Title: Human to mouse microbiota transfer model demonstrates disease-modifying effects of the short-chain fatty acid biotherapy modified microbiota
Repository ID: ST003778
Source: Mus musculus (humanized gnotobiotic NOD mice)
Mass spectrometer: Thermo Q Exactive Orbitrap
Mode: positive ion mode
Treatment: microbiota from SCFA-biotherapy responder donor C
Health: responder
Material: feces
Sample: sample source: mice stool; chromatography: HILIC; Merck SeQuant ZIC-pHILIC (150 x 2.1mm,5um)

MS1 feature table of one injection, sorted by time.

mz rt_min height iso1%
306.1817 10.45 1.6e6 -
486.3047 10.45 1.4e6 -
467.2510 10.46 5.2e6 -
204.0505 10.46 4.8e6 -
167.5994 10.46 2.5e6 -
260.1610 10.46 2.0e6 -
243.6560 10.46 1.9e6 -
209.1288 10.46 1.1e6 -
232.0817 10.46 1.0e6 -
285.1076 10.48 4.5e6 -
341.1703 10.48 1.8e6 -
352.1509 10.48 1.6e6 -
221.0924 10.49 1.8e6 -
289.1182 10.49 1.6e6 -
189.1238 10.49 1.3e6 -
398.2041 10.51 4.9e6 -
236.1032 10.51 2.0e6 -
326.1827 10.51 1.2e6 -
204.1617 10.52 2.1e6 -
468.2536 10.52 1.3e6 -
188.1286 10.52 1.3e6 -
369.1660 10.52 1.2e6 -
142.0865 10.52 1.1e6 -
282.1193 10.52 1.1e6 -
162.1128 10.54 4.5e6 -
188.1035 10.54 2.0e6 -
152.0708 10.54 1.6e6 -
242.0427 10.55 3.1e6 -
456.2082 10.55 2.7e6 -
796.3077 10.55 2.3e6 -
92.1103 10.55 1.8e6 -
325.1132 10.55 1.0e6 -
248.0510 10.57 2.8e6 -
235.1022 10.57 2.3e6 -
165.1026 10.57 1.7e6 -
203.0559 10.57 1.4e6 -
237.1237 10.57 1.0e6 -
464.1757 10.57 1.0e6 -
292.1657 10.57 1.0e6 -
204.0611 10.58 3.9e6 -
